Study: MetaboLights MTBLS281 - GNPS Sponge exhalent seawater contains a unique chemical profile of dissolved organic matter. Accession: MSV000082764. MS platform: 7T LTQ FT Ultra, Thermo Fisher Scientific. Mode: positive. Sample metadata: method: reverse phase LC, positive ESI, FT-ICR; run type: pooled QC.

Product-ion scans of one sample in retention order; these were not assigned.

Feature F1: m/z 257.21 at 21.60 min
>50%: 239.0264 | 10-50%: 221.2436; 240.1730; 229.2566 | <10%: 199.1855; 198.1059; 197.0979; 215.1922; 211.0466; 175.0593; 173.0845; 169.0473; 213.9150; 224.9812; 213.1517; 156.0657

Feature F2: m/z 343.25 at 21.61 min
>50%: 325.0896 | 10-50%: 307.1168; 326.2715; 297.1562 | <10%: 311.0501; 299.2194; 301.1186; 314.1398; 298.1063; 308.2132; 247.1046; 289.1291; 284.1995; 269.0780; 285.0407; 281.3447; 334.3603; 275.0550; 257.1833; 283.2536; 173.9203; 315.1773

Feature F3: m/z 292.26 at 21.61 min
>50%: 219.1457 | 10-50%: 274.1308; 275.1220 | <10%: 246.1283; 249.2233; 247.2580; 250.9639; 248.1677; 256.1563; 220.1699; 234.2871; 250.0870

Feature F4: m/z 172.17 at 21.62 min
>50%: 130.0932 | 10-50%: 115.9671; 153.9203; 88.9770 | <10%: 130.9716; 90.0015; 156.9512; 126.1172; 155.1177; 71.9035; 112.0532; 112.9518

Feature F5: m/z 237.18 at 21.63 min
>50%: 218.9700 | 10-50%: 209.2257; 191.1049 | <10%: 195.1735; 193.1534; 177.0663; 178.0444; 220.1278; 181.1830; 179.0765; 173.0977; 201.0979; 162.9174; 199.2013; 196.0361; 165.0813; 153.1810; 121.0144

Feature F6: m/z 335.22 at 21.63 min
>50%: 317.0954 | 10-50%: 299.1269 | <10%: 289.9832; 318.2245; 289.0384; 275.1779; 273.2148; 281.0908; 271.1584; 279.0814; 261.1266; 291.1508; 207.0371; 193.0800; 257.0358; 300.2429; 225.0556; 277.1873; 149.0654; 177.1658

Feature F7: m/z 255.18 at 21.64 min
>50%: 237.1238 | 10-50%: 205.1365; 151.1289; 227.0106; 219.1810; 238.0780; 199.0677; 185.1142; 203.2214 | <10%: 209.1379; 149.0122; 195.1217; 211.1499; 105.0282; 236.2610; 129.9725; 137.0938; 213.1196; 167.1788; 181.2123; 153.1190; 165.0102

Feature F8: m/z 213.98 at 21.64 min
>50%: 196.0443; 172.9170 | 10-50%: 195.0975; 157.9516; 197.0150; 131.0569; 172.1563; 186.1419; 171.1109; 157.0689; 198.1482; 185.1667; 88.0750 | <10%: 84.0577; 170.1040; 125.0764; 168.1980; 179.0670; 178.2239; 183.0676; 153.0703; 153.9320

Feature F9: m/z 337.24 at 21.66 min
>50%: 318.9767 | 10-50%: 301.1266; 291.1378; 293.2380; 320.2280; 277.1812 | <10%: 281.0171; 309.2545; 241.2002; 210.0260; 291.9278; 251.1060; 189.1471; 278.9515; 225.1644; 273.2165; 295.2805; 289.2428; 245.3003

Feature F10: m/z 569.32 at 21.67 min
>50%: 569.3248; 551.1577 | 10-50%: 552.1708; 453.3401; 533.0516; 550.5078; 526.1912; 441.1155; 507.2904; 523.2318 | <10%: 553.4562; 248.2035; 190.0642; 484.4316; 374.2816; 525.2470; 415.4079; 404.0703; 295.0947; 511.2849; 449.0858; 530.9584

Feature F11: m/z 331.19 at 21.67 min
>50%: 313.0616 | 10-50%: 285.1617; 295.1284 | <10%: 271.0150; 314.1474; 287.2152; 286.1290; 189.1485; 290.0727; 303.1102; 267.2024; 224.9218; 245.0525; 211.2278; 289.1434; 217.0557; 204.2232; 273.1925; 203.1578; 230.8215

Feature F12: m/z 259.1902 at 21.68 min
>50%: 242.0946; 146.8883 | 10-50%: 147.8698; 129.9320; 243.1729; 214.2170; 232.0361; 200.0144 | <10%: 218.0464; 218.9530; 216.1909; 202.2328; 174.0620; 241.1028; 217.1893; 204.0555; 188.9519; 215.0479; 164.1968; 197.2084; 196.1088; 206.1725
